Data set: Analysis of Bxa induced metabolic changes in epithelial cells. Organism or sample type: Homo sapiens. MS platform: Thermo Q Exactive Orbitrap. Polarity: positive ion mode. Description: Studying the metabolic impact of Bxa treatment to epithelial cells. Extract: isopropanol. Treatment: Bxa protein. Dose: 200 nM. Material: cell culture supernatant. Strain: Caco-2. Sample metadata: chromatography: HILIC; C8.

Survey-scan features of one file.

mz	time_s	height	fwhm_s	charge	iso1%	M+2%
300.181	102	2.0e4	6	-	-	-
350.218	102	1.9e4	6	-	-	-
153.055	102	1.8e4	3	-	-	-
543.208	102	1.7e4	3	-	-	-
274.084	103	6.6e4	2	-	-	-
257.057	103	6.3e4	3	-	-	-
380.228	103	6.1e4	5	-	-	-
99.044	103	6.0e4	8	-	-	-
195.138	103	5.8e4	4	-	-	-
213.149	103	5.5e4	4	-	-	-
414.234	103	5.2e4	3	-	-	-
258.170	103	4.8e4	3	-	-	-
434.239	103	3.6e4	8	-	-	-
420.260	103	3.6e4	8	-	-	-
223.169	103	3.5e4	4	-	-	-
390.213	103	3.5e4	9	-	-	-
374.218	103	3.5e4	7	-	-	-
396.223	103	3.4e4	6	-	-	-
565.190	103	3.3e4	3	-	-	-
432.192	103	3.1e4	3	-	-	-
239.164	103	2.9e4	11	-	-	-
325.201	103	2.7e4	12	-	-	-
432.260	103	2.6e4	8	-	-	-
315.134	103	2.6e4	4	-	-	-
299.186	103	2.4e4	6	-	-	-
316.212	103	2.2e4	6	-	-	-
434.275	103	2.1e4	8	-	-	-
390.249	103	2.1e4	6	-	-	-
257.175	103	2.0e4	6	-	-	-
450.234	103	2.0e4	7	-	-	-
229.107	103	2.0e4	4	-	-	-
325.274	103	2.0e4	3	-	-	-
243.159	103	1.9e4	6	-	-	-
344.243	103	1.9e4	8	-	-	-
205.143	103	1.8e4	3	-	-	-
426.133	103	1.8e4	2	-	-	-
318.191	103	1.6e5	4	1	15	-
113.060	103	7.2e4	9	-	-	-
336.202	103	4.8e4	3	-	-	-
622.344	103	3.8e4	4	1	35	-
360.238	103	3.0e4	6	-	-	-
404.228	103	2.8e4	7	-	-	-
256.154	103	2.8e4	4	-	-	-
137.096	103	2.8e4	16	-	-	-
332.207	103	2.7e4	6	-	-	-
426.234	103	2.6e4	3	-	-	-
246.134	103	2.3e4	3	-	-	-
344.207	103	2.1e4	6	-	-	-
269.211	103	1.9e4	9	-	-	-
408.260	103	1.9e4	4	-	-	-
350.181	103	1.8e4	8	-	-	-
125.096	103	1.8e4	11	-	-	-
97.065	103	6.3e4	15	-	-	-
340.197	103	5.4e4	3	-	-	-
641.261	103	4.5e4	3	1	35	-
332.171	103	4.5e4	4	-	-	-
304.176	103	4.3e4	8	-	-	-
276.144	103	3.8e4	3	-	-	-
111.080	103	3.7e4	9	-	-	-
538.520	103	3.5e4	3	1	46	-
320.171	103	3.5e4	5	-	-	-
171.102	103	3.3e4	8	-	-	-
290.196	103	3.3e4	3	-	-	-
127.075	103	3.1e4	4	-	-	-
316.176	103	2.7e4	9	-	-	-
438.270	103	2.6e4	5	-	-	-
406.208	103	2.4e4	8	-	-	-
522.291	103	2.3e4	10	-	-	-
237.149	103	2.2e4	5	-	-	-
311.186	103	2.2e4	12	-	-	-
362.181	103	1.8e4	9	-	-	-
244.154	104	5.7e4	3	-	-	-
345.152	104	4.8e4	2	-	-	-
262.165	104	4.0e4	4	-	-	-
319.284	104	3.0e4	2	-	-	-
331.175	104	2.9e4	3	-	-	-
241.143	104	2.9e4	8	-	-	-
264.144	104	2.9e4	3	-	-	-
419.189	104	2.5e4	4	-	-	-
420.223	104	2.4e4	10	-	-	-
275.185	104	2.1e4	4	-	-	-
209.117	104	2.0e4	5	-	-	-
397.184	104	1.8e4	4	-	-	-
357.153	104	3.1e4	2	-	-	-
181.122	104	3.0e4	10	-	-	-
364.197	104	2.6e4	9	-	-	-
267.159	104	2.5e4	9	-	-	-
346.186	104	2.5e4	10	-	-	-
381.189	104	2.4e4	4	-	-	-
394.207	104	2.1e4	7	-	-	-
289.274	104	1.7e4	3	-	-	-
368.389	104	9.4e4	2	1	25	-
359.207	104	7.0e4	6	1	21	-
341.196	104	5.4e4	5	-	-	-
352.197	104	4.3e4	4	-	-	-
455.226	104	1.7e4	4	-	-	-
364.233	105	3.6e4	7	-	-	-
261.110	105	1.7e4	4	-	-	-
703.708	105	1.6e5	2	1	53	-
272.149	105	3.9e4	4	-	-	-
274.165	105	9.4e4	4	-	-	-
395.233	105	8.1e4	4	1	27	-
464.250	105	5.6e4	6	-	-	-
352.358	105	4.1e4	3	-	-	-
256.227	105	3.7e4	5	-	-	-
255.159	105	3.6e4	14	-	-	-
364.358	105	2.8e4	3	-	-	-
678.696	105	2.7e4	2	-	-	-
173.454	105	2.5e4	10	-	-	-
337.962	105	2.3e4	3	-	-	-
268.264	105	2.2e4	3	-	-	-
520.297	105	2.0e4	3	-	-	-
403.200	105	1.9e4	2	-	-	-
255.123	105	1.8e4	8	-	-	-
313.165	105	1.7e4	14	-	-	-
190.123	105	1.7e4	4	-	-	-
360.324	106	1.2e5	2	1	23	-
75.075	106	1.1e5	3	-	-	-
218.118	106	9.2e4	5	-	-	-
84.585	106	9.1e4	3	-	-	-
84.586	106	8.2e4	3	-	-	-
339.332	106	7.4e4	3	-	-	-
232.133	106	6.3e4	4	-	-	-
375.202	106	6.1e4	6	1	25	-
75.186	106	5.0e4	2	-	-	-
75.187	106	4.0e4	2	-	-	-
303.305	106	3.4e4	3	-	-	-
173.453	106	2.9e4	7	-	-	-
240.232	106	2.2e4	3	-	-	-
84.836	106	1.7e4	3	-	-	-
381.218	106	1.3e5	5	1	24	-
75.076	106	7.9e4	3	-	-	-
250.178	106	2.9e4	3	-	-	-
628.184	106	1.8e4	2	-	-	-
267.207	106	1.7e4	2	-	-	-
723.661	106	1.3e5	2	1	42	13
392.228	106	1.2e5	8	1	24	-
254.212	106	7.0e4	4	-	-	-
227.164	106	4.6e4	4	-	-	-
149.132	106	3.5e4	3	-	-	-
242.175	106	3.5e4	3	-	-	-
324.326	106	3.4e4	3	-	-	-
272.222	106	3.0e4	5	-	-	-
192.151	106	3.0e4	3	-	-	-
170.154	106	2.9e4	3	-	-	-
215.128	106	2.8e4	15	-	-	-
254.248	106	2.6e4	3	-	-	-
415.212	106	2.2e4	3	-	-	-
245.175	106	2.2e4	3	-	-	-
199.133	106	2.2e4	6	-	-	-
224.165	106	2.1e4	3	-	-	-
246.170	106	2.1e4	8	-	-	-
273.170	106	2.0e4	5	-	-	-
266.173	106	1.9e4	2	-	-	-
261.243	106	1.8e4	3	-	-	-
191.143	107	1.9e5	3	1	15	-
409.176	107	1.8e5	2	1	19	-
450.270	107	1.1e5	4	1	28	-
163.148	107	7.8e4	3	-	-	-
724.528	107	7.0e4	2	1	49	-
209.177	107	5.4e4	3	-	-	-
320.207	107	5.4e4	6	-	-	-
319.300	107	5.2e4	3	1	24	-
193.159	107	4.5e4	4	-	-	-
181.159	107	4.1e4	3	-	-	-
367.202	107	3.3e4	3	-	-	-
419.228	107	3.2e4	3	-	-	-
771.646	107	2.7e4	2	-	-	-
81.070	107	2.1e4	4	-	-	-
508.276	107	1.8e4	12	-	-	-
207.138	107	1.7e4	4	-	-	-
369.080	107	1.7e5	2	1	20	-
404.220	107	1.3e5	3	1	17	-
312.326	107	6.4e4	3	-	-	-
278.160	107	6.2e4	3	-	-	-
211.169	107	5.1e4	4	-	-	-
260.149	107	5.1e4	6	-	-	-
431.385	107	4.5e4	3	1	26	-
95.085	107	4.3e4	4	-	-	-
671.646	107	3.8e4	3	1	51	-
403.194	107	2.7e4	2	-	-	-
647.645	107	2.5e4	3	1	45	-
283.154	107	2.2e4	15	-	-	-
233.138	107	2.0e4	4	-	-	-
109.065	107	1.8e4	9	-	-	-
177.127	107	1.7e4	6	-	-	-
250.165	107	4.6e4	3	-	-	-
167.107	107	3.2e4	9	-	-	-
432.251	107	2.3e4	2	-	-	-
121.101	107	2.3e4	11	-	-	-
175.148	107	2.3e4	4	-	-	-
317.123	107	2.2e4	3	-	-	-
243.123	107	2.2e4	9	-	-	-
107.085	107	2.1e4	5	-	-	-
247.227	108	1.5e5	3	1	14	-
214.180	108	6.5e4	4	-	-	-
404.207	108	4.4e4	2	1	26	-
295.111	108	4.3e4	3	-	-	-
392.314	108	4.1e4	2	-	-	-
508.312	108	3.9e4	4	-	-	-
398.239	108	3.6e4	3	-	-	-
264.254	108	3.5e4	2	-	-	-
213.112	108	3.1e4	3	-	-	-
107.070	108	2.9e4	8	-	-	-
109.101	108	2.5e4	11	-	-	-
297.243	108	2.5e4	2	-	-	-
185.117	108	2.4e4	3	-	-	-
135.117	108	2.3e4	5	-	-	-
356.280	108	2.2e4	3	-	-	-
308.207	108	2.2e4	3	-	-	-
415.195	108	1.7e4	4	-	-	-
290.160	108	1.6e5	3	1	11	-
242.212	108	7.1e4	3	-	-	-
332.280	108	5.7e4	2	-	-	-
191.179	108	3.3e4	3	-	-	-
376.319	108	3.1e4	3	-	-	-
165.091	108	2.5e4	9	-	-	-
478.198	108	2.4e4	4	-	-	-
295.115	108	1.9e4	3	-	-	-
216.159	108	1.7e4	2	-	-	-
329.158	108	3.2e4	3	-	-	-
269.138	108	2.1e4	10	-	-	-
315.180	108	1.9e4	10	-	-	-
602.339	108	8.6e4	5	1	24	-
282.279	108	2.0e4	5	-	-	-
212.201	109	2.1e4	6	-	-	-
324.202	109	6.6e4	4	-	-	-
192.138	109	6.5e4	3	-	-	-
650.323	109	3.7e4	4	-	-	-
74.096	109	3.0e4	7	-	-	-
364.343	109	2.8e4	3	-	-	-
256.003	109	1.1e5	3	-	-	-
529.000	109	1.0e5	2	-	-	-
265.268	109	3.6e4	3	-	-	-
460.963	109	3.4e4	2	-	-	-
263.667	109	3.2e4	4	-	-	-
266.349	109	3.1e4	4	-	-	-
289.165	109	3.0e4	8	-	-	-
524.254	109	2.4e4	3	-	-	-
364.109	109	2.0e4	3	-	-	-
577.307	109	1.9e4	2	-	-	-
559.296	109	1.7e4	6	-	-	-
308.046	110	1.4e5	3	-	-	-
281.035	110	1.4e5	3	-	-	-
264.742	110	2.6e4	3	-	-	-
296.046	110	2.1e4	3	-	-	-
395.364	110	1.8e4	3	-	-	-
333.300	110	3.2e4	3	-	-	-
304.015	110	2.8e4	4	-	-	-
338.093	110	5.9e4	5	-	-	-
280.999	110	4.3e4	4	-	-	-
374.304	110	1.8e4	5	-	-	-
336.202	111	1.2e5	4	1	16	-
335.106	111	6.4e4	6	-	-	-
350.327	111	5.6e4	3	1	19	-
572.092	111	3.4e4	4	-	-	-
292.176	111	3.3e4	5	-	-	-
225.112	111	2.9e4	6	-	-	-
264.739	111	2.7e4	5	-	-	-
422.151	111	2.5e4	2	-	-	-
294.228	111	2.3e4	3	-	-	-
333.145	111	2.1e4	5	-	-	-
220.060	111	1.7e4	2	-	-	-
436.255	111	1.5e5	5	1	21	-
326.306	111	3.0e4	2	-	-	-
277.201	111	2.2e4	3	-	-	-
384.311	111	2.1e4	5	-	-	-
158.154	111	1.6e5	3	1	9	-
336.311	111	1.1e5	2	1	20	-
319.285	111	7.2e4	2	1	21	-
495.992	111	7.1e4	5	-	-	-
348.202	111	7.1e4	3	-	-	-
247.154	111	3.7e4	4	-	-	-
173.154	111	3.3e4	2	-	-	-
454.989	111	2.9e4	3	-	-	-
266.232	111	2.5e4	2	-	-	-
448.234	111	2.3e4	4	-	-	-
331.175	111	2.2e4	4	-	-	-
409.180	111	2.1e4	5	-	-	-
251.128	111	2.0e4	4	-	-	-
377.046	112	1.4e5	3	1	19	-
359.218	112	5.0e4	3	1	22	-
230.154	112	4.0e4	3	-	-	-
731.102	112	3.4e4	3	1	54	-
176.071	112	2.6e4	3	-	-	-
227.128	112	4.3e4	4	-	-	-
255.123	112	3.9e4	3	-	-	-
324.290	112	2.9e4	3	-	-	-
393.020	112	2.1e4	4	-	-	-
151.096	112	2.0e4	5	-	-	-
307.248	112	1.9e4	2	-	-	-
125.060	112	1.9e4	14	-	-	-
266.211	112	1.8e4	2	-	-	-
426.134	112	1.8e4	3	-	-	-
226.053	112	1.7e4	4	-	-	-
267.172	112	4.1e4	5	-	-	-
206.139	112	2.7e4	2	-	-	-
388.343	112	1.8e4	2	-	-	-
291.253	113	9.6e4	2	1	17	-
308.280	113	8.7e4	3	1	16	-
400.306	113	4.3e4	2	-	-	-
319.300	113	3.1e4	2	-	-	-
320.207	113	3.1e4	3	-	-	-
338.218	113	2.6e4	3	-	-	-
348.290	113	2.4e4	4	-	-	-
376.306	113	2.3e4	2	-	-	-
496.995	113	2.2e4	5	-	-	-
245.138	113	2.0e4	3	-	-	-
583.256	113	1.7e5	2	1	33	-
221.138	113	1.5e5	2	1	9	16
279.180	113	8.9e4	2	-	-	-
169.086	113	7.2e4	4	-	-	-
238.165	113	4.8e4	2	-	-	-
225.149	113	4.3e4	3	-	-	-
366.301	113	3.9e4	4	1	28	-
376.319	113	3.7e4	2	-	-	-
406.244	113	3.5e4	2	-	-	-
141.091	113	3.5e4	15	-	-	-
157.122	113	3.5e4	2	-	-	-
87.044	113	3.3e4	2	-	-	-
422.385	113	3.1e4	2	-	-	-
153.091	113	3.0e4	16	-	-	-
287.149	113	2.8e4	3	-	-	-
139.075	113	2.8e4	16	-	-	-
582.247	113	2.7e4	2	-	-	-
382.244	113	2.6e4	3	-	-	-
117.091	113	2.6e4	3	-	-	-
631.277	113	2.5e4	4	-	-	-
250.201	113	2.2e4	2	-	-	-
197.117	113	2.1e4	5	-	-	-
306.155	113	1.7e4	6	-	-	-
123.080	113	1.4e5	6	-	-	-
370.332	113	7.9e4	3	1	24	-
304.176	113	7.1e4	3	-	-	-
115.075	113	5.7e4	4	-	-	-
205.143	113	5.7e4	2	-	-	-
401.229	113	4.4e4	2	-	-	-
269.138	113	2.7e4	5	-	-	-
296.207	113	2.7e4	2	-	-	-
155.107	113	2.5e4	5	-	-	-
345.202	113	2.4e4	2	-	-	-
179.107	113	2.3e4	16	-	-	-
298.274	113	2.2e4	1	-	-	-
291.217	113	2.2e4	2	-	-	-
200.201	113	2.1e4	2	-	-	-
399.395	113	2.1e4	2	-	-	-
332.295	113	2.1e4	3	-	-	-
187.096	113	2.0e4	3	-	-	-
390.072	113	2.0e4	2	-	-	-
208.097	113	1.9e4	3	-	-	-
528.181	113	1.9e4	1	-	-	-
611.251	113	1.9e4	4	-	-	-
277.237	113	1.8e4	2	-	-	-
246.149	113	1.8e4	1	-	-	-
480.281	114	1.5e5	3	1	23	-
394.353	114	1.4e5	2	1	19	-
235.190	114	7.6e4	2	-	-	-
256.227	114	6.5e4	2	-	-	-
408.369	114	6.0e4	2	-	-	-
315.134	114	5.8e4	2	1	20	-
368.316	114	5.8e4	4	-	-	-
365.223	114	5.0e4	2	-	-	-
257.100	114	4.6e4	1	-	-	-
211.133	114	4.0e4	9	-	-	-
350.306	114	3.8e4	6	-	-	-
222.170	114	3.6e4	2	-	-	-
377.327	114	3.6e4	2	-	-	-
280.212	114	3.2e4	2	-	-	-
267.159	114	3.0e4	4	-	-	-
296.259	114	3.0e4	2	-	-	-
301.090	114	2.8e4	1	-	-	-
253.144	114	2.6e4	5	-	-	-
386.363	114	2.6e4	1	-	-	-
513.213	114	2.5e4	3	-	-	-
308.295	114	2.4e4	2	-	-	-
280.264	114	1.9e4	2	-	-	-
350.218	114	1.8e4	3	-	-	-
512.416	114	1.6e5	2	1	32	-
293.196	114	1.4e5	2	1	13	-
468.390	114	1.4e5	2	1	22	-
380.338	114	1.3e5	2	1	21	-
424.364	114	1.2e5	2	1	26	-
540.448	114	1.1e5	2	1	29	-
258.207	114	1.1e5	2	-	-	-
496.421	114	9.7e4	2	1	29	-
524.307	114	7.3e4	3	1	29	-
452.395	114	6.9e4	2	1	24	-
214.180	114	6.1e4	2	-	-	-
181.026	114	5.7e4	2	-	-	-
252.181	114	5.5e4	2	-	-	-
211.169	114	5.4e4	2	-	-	-
351.207	114	5.4e4	2	-	-	-
363.311	114	4.6e4	2	-	-	-
240.196	114	4.1e4	2	-	-	-
310.223	114	3.8e4	2	-	-	-
193.159	114	3.8e4	2	-	-	-
172.170	114	3.0e4	2	-	-	-
254.212	114	2.9e4	2	-	-	-
301.119	114	2.8e4	2	-	-	-
372.348	114	2.8e4	2	-	-	-
